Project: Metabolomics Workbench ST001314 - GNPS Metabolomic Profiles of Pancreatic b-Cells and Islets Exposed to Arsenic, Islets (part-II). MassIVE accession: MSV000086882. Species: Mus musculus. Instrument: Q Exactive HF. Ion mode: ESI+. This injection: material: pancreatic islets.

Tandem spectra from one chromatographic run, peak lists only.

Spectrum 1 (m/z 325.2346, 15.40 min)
m/e          Rel. Int. %
-------------------------
95.0106      14
96.9896      29
109.0261     11
124.0495     14
139.0359     20
153.0521     100
169.0467     19
181.0836     9
307.1717     12
308.2945     17

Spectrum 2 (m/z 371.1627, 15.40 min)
m/e          Rel. Int. %
-------------------------
268.2630     2
285.0099     2
321.2098     65
322.2097     3
339.2206     100
340.2263     4
353.2364     8
357.2310     86
358.2328     3
371.1611     71

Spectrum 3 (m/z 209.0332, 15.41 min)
m/e          Rel. Int. %
-------------------------
84.9597      100
100.9582     5
102.9703     13
116.9831     3
120.9807     3
144.9831     7
162.9593     5
162.9941     23
177.0067     6
181.0026     3

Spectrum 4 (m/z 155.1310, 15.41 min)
m/e          Rel. Int. %
-------------------------
60.0809      60
99.0030      10
106.9434     54
108.9590     55
113.0188     100
122.9748     16
123.0035     10
124.9542     9
127.0344     15
141.0135     56

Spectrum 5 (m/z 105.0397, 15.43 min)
m/e          Rel. Int. %
-------------------------
60.0445      10
70.0651      57
79.0540      8
88.0755      100

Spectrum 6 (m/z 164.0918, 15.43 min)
m/e          Rel. Int. %
-------------------------
68.9822      19
87.9715      16
88.9683      21
99.9350      80
101.0083     45
104.9633     40
117.9456     61
119.0189     100
131.9613     26
149.9721     14

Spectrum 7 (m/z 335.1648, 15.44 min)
m/e          Rel. Int. %
-------------------------
81.0692      63
95.0850      100
204.0858     77
276.8002     57
303.1403     88
303.2250     83
307.1646     88

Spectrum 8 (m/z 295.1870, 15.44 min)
m/e          Rel. Int. %
-------------------------
60.0809      100
84.9596      10
174.8996     9
192.9093     8
208.8814     8
236.8764     10
248.9010     18
250.8957     8
254.8875     8
266.9121     12

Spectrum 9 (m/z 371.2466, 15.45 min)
m/e          Rel. Int. %
-------------------------
73.0467      13
91.0573      25
161.0294     39
285.0094     25
321.2092     60
339.2208     100
340.2266     7
353.2361     9
355.0681     20
357.2308     75

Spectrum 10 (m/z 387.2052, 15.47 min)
m/e          Rel. Int. %
-------------------------
267.1624     20
285.1729     100
286.1763     6
299.1895     13
303.1836     49
317.2005     6
323.2419     7
341.1998     16
341.2568     6
387.2022     23

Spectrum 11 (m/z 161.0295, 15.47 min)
m/e          Rel. Int. %
-------------------------
96.9375      8
97.0039      6
113.0187     13
115.0144     100
127.0344     41
129.0300     96
133.0247     11
146.9733     6
147.0139     7
147.0402     8

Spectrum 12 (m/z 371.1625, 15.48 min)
m/e          Rel. Int. %
-------------------------
73.0467      4
91.0575      7
161.0295     21
285.0101     7
321.2099     25
339.2211     43
353.2330     4
355.0706     5
357.2313     26
371.1597     100

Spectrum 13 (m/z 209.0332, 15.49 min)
m/e          Rel. Int. %
-------------------------
84.9596      100
100.9581     6
102.9701     14
116.9831     3
120.9806     4
134.9946     3
144.9825     8
162.9587     5
162.9937     23
177.0063     6

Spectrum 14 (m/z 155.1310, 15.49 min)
m/e          Rel. Int. %
-------------------------
60.0809      59
99.0032      10
106.9434     55
108.9590     58
113.0188     100
122.9748     17
123.0037     10
124.9541     10
127.0344     15
141.0135     53

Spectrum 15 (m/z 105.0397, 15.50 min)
m/e          Rel. Int. %
-------------------------
60.0442      15
70.0651      68
70.9971      5
88.0757      100

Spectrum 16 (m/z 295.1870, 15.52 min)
m/e          Rel. Int. %
-------------------------
60.0810      100
84.9595      12
174.8996     9
192.9113     8
208.8835     8
236.8764     7
248.8998     15
250.8960     9
266.9133     10
268.9059     7

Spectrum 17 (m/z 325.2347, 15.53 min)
m/e          Rel. Int. %
-------------------------
95.0102      9
96.9897      19
109.0256     5
124.0493     8
139.0363     15
153.0522     100
307.1738     7
308.2952     11
311.1889     4
325.2361     86

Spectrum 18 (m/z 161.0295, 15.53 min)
m/e          Rel. Int. %
-------------------------
96.9376      8
97.0039      6
113.0187     12
115.0144     100
127.0344     42
129.0300     96
133.0246     11
146.9736     6
147.0140     7
147.0405     9

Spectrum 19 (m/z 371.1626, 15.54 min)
m/e          Rel. Int. %
-------------------------
73.0469      2
91.0574      4
268.2614     3
285.0098     4
321.2094     12
339.2214     18
353.2339     2
355.0684     3
357.2317     13
371.1614     100

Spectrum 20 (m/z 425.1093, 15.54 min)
m/e          Rel. Int. %
-------------------------
90.9761      3
220.9346     2
288.9220     2
357.1464     42
358.1505     4
393.2653     6
415.7622     1
425.1084     100

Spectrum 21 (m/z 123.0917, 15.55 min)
m/e          Rel. Int. %
-------------------------
59.9302      5
60.9384      7
77.9410      5
93.9353      8
94.9441      5
106.9434     43
108.9591     26
109.9663     3
120.9593     5
123.0935     100

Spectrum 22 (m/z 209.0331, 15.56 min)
m/e          Rel. Int. %
-------------------------
84.9596      100
100.9581     6
102.9702     14
120.9809     4
134.9936     2
144.9833     8
162.9592     5
162.9940     23
177.0061     6
181.0013     4

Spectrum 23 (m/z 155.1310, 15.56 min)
m/e          Rel. Int. %
-------------------------
60.0809      61
99.0032      11
106.9434     59
108.9590     61
113.0187     100
120.9592     10
122.9747     18
124.9538     11
127.0342     15
141.0134     53

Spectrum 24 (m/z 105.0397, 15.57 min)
m/e          Rel. Int. %
-------------------------
58.8899      6
60.0446      17
70.0653      67
88.0755      100

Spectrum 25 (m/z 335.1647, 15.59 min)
m/e          Rel. Int. %
-------------------------
84.9601      34
90.9769      90
204.0870     90
216.8750     36
303.1407     100
303.2200     35

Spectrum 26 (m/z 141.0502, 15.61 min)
m/e          Rel. Int. %
-------------------------
82.9469      4
95.0089      8
96.9624      7
97.0394      2
99.0038      3
111.0237     2
113.0189     72
123.0556     3
127.0130     4
127.0344     100

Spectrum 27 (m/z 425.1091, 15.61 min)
m/e          Rel. Int. %
-------------------------
90.9763      2
220.9339     2
288.9200     1
322.3099     4
357.1465     19
358.1515     1
365.1960     1
393.2695     2
410.0950     1
425.1085     100

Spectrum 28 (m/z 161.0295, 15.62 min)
m/e          Rel. Int. %
-------------------------
96.9376      8
97.0040      5
113.0189     12
115.0146     100
127.0346     38
129.0302     96
133.0249     9
146.9737     5
147.0141     5
147.0405     8

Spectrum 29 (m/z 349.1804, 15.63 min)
m/e          Rel. Int. %
-------------------------
56.9649      2
272.9792     4
335.1534     5
349.1841     100

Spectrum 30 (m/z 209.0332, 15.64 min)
m/e          Rel. Int. %
-------------------------
84.9597      100
100.9581     5
102.9703     14
116.9834     3
120.9808     3
144.9829     8
162.9591     5
162.9940     24
177.0094     6
181.0028     3

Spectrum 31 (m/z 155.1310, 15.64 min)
m/e          Rel. Int. %
-------------------------
60.0809      65
99.0032      10
106.9434     64
108.9590     67
113.0187     100
120.9591     10
122.9749     19
123.0035     10
127.0343     16
141.0135     55

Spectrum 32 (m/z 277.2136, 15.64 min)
m/e          Rel. Int. %
-------------------------
57.0702      6
84.9598      6
173.0779     6
221.1177     5
231.0545     5
231.9257     9
248.9307     10
249.9372     12
263.9464     5
277.2137     100

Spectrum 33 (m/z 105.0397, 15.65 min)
m/e          Rel. Int. %
-------------------------
60.0449      13
70.0652      72
88.0756      100

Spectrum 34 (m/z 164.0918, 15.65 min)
m/e          Rel. Int. %
-------------------------
68.9822      19
87.9714      18
88.9683      23
99.9350      87
101.0083     50
104.9633     39
117.9456     62
119.0189     100
131.9613     28
149.9721     15

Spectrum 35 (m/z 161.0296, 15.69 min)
m/e          Rel. Int. %
-------------------------
96.9376      7
97.0039      6
113.0188     12
115.0145     100
127.0346     39
129.0302     90
133.0251     10
146.9745     5
147.0144     6
147.0408     8

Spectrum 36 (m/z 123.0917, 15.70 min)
m/e          Rel. Int. %
-------------------------
59.9304      5
60.9382      5
77.9406      5
93.9355      8
94.9435      5
106.9435     45
108.9592     24
109.9667     3
120.9589     5
123.0934     100

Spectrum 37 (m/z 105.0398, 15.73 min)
m/e          Rel. Int. %
-------------------------
60.0446      15
70.0651      52
77.0078      5
88.0756      100

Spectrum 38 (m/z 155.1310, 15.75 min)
m/e          Rel. Int. %
-------------------------
60.0809      60
99.0031      11
106.9434     68
108.9590     74
113.0188     100
120.9589     11
122.9749     19
124.9541     11
127.0343     15
141.0136     54

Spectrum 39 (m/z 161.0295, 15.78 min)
m/e          Rel. Int. %
-------------------------
96.9375      7
97.0039      6
113.0189     13
115.0145     100
127.0345     38
129.0301     94
133.0250     11
146.9745     5
147.0140     7
147.0405     8

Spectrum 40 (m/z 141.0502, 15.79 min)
m/e          Rel. Int. %
-------------------------
82.9464      3
95.0082      8
96.9623      4
99.0033      3
113.0188     68
127.0133     5
127.0344     100

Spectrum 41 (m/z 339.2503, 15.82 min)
m/e          Rel. Int. %
-------------------------
60.0811      1
142.9385     41
153.0531     1
218.1355     1
311.1889     1
339.2523     100

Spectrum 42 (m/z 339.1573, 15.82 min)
m/e          Rel. Int. %
-------------------------
60.0810      1
142.9386     47
153.0514     1
219.0450     1
293.0309     1
339.1616     100

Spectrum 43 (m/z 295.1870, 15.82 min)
m/e          Rel. Int. %
-------------------------
60.0809      100
84.9596      14
174.8995     11
192.9106     10
208.8813     11
226.8912     10
236.8767     10
248.8989     18
250.8957     11
266.9099     12

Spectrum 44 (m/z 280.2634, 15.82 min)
m/e          Rel. Int. %
-------------------------
81.0698      40
83.0853      39
95.0855      56
97.1013      30
109.1014     39
220.9060     50
234.9221     31
245.2265     54
263.2362     97
280.2655     100

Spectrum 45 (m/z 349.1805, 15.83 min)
m/e          Rel. Int. %
-------------------------
82.9455      2
90.9768      2
109.1003     2
272.9810     3
289.2057     2
303.1512     2
307.2149     8
321.1570     2
335.1557     4
349.1827     100

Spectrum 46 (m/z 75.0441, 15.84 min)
m/e          Rel. Int. %
-------------------------
58.0653      15
75.0440      100

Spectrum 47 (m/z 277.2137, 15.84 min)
m/e          Rel. Int. %
-------------------------
84.9597      7
165.0551     4
220.9047     3
221.1164     4
231.0544     6
231.9286     13
248.9311     7
249.9393     12
263.9421     5
277.2135     100

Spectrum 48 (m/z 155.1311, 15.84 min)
m/e          Rel. Int. %
-------------------------
60.0810      62
99.0034      10
106.9435     71
108.9592     74
113.0189     100
120.9593     11
122.9749     24
124.9539     14
127.0342     17
141.0137     56

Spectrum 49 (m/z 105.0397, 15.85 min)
m/e          Rel. Int. %
-------------------------
60.0447      13
70.0650      61
88.0756      100
91.0239      6

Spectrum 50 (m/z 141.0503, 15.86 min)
m/e          Rel. Int. %
-------------------------
95.0086      7
96.9626      6
98.9413      2
99.0038      3
113.0188     68
125.0391     2
127.0345     100
128.0390     2

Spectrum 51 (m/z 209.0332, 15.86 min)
m/e          Rel. Int. %
-------------------------
84.9597      100
100.9582     6
102.9702     14
116.9838     3
120.9810     3
144.9829     8
162.9593     5
162.9938     22
177.0066     6
181.0018     3

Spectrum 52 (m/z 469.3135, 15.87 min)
m/e          Rel. Int. %
-------------------------
52.1426      3
52.1489      1
469.3126     100

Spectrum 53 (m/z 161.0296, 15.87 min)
m/e          Rel. Int. %
-------------------------
96.9377      8
97.0040      6
113.0189     12
115.0146     100
127.0345     41
129.0302     95
133.0249     9
146.9743     4
147.0139     6
147.0403     8

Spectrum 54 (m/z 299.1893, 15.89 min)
m/e          Rel. Int. %
-------------------------
56.9650      4
267.1625     16
285.1733     100
286.1764     4
299.1895     14

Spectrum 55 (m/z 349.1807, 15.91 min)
m/e          Rel. Int. %
-------------------------
173.0101     13
174.9896     17
177.0060     10
189.0060     13
289.2076     48
303.1473     22
307.2162     77
321.1555     22
321.2322     14
349.1832     100

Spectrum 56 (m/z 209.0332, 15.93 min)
m/e          Rel. Int. %
-------------------------
84.9597      100
100.9582     6
102.9702     14
116.9838     3
120.9810     4
134.9943     3
144.9827     9
162.9592     5
162.9936     22
177.0093     6

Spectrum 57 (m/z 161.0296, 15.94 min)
m/e          Rel. Int. %
-------------------------
96.9374      7
97.0036      6
113.0186     12
115.0144     100
127.0344     40
129.0300     93
133.0249     9
146.9748     5
147.0137     6
147.0403     8

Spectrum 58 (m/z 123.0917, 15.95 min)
m/e          Rel. Int. %
-------------------------
59.9304      5
60.9382      6
77.9407      5
93.9353      7
94.9435      5
106.9433     38
108.9590     21
109.9663     3
120.9591     4
123.0929     100

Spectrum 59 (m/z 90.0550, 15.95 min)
m/e          Rel. Int. %
-------------------------
72.0808      100
90.0550      39

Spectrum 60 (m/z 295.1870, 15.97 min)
m/e          Rel. Int. %
-------------------------
60.0810      100
84.9598      9
174.8995     7
208.8827     9
236.8756     10
248.9001     15
250.8956     10
254.8862     7
266.9109     9
268.9015     7

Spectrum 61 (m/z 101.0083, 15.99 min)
m/e          Rel. Int. %
-------------------------
55.0543      3
59.0493      100
69.0699      33
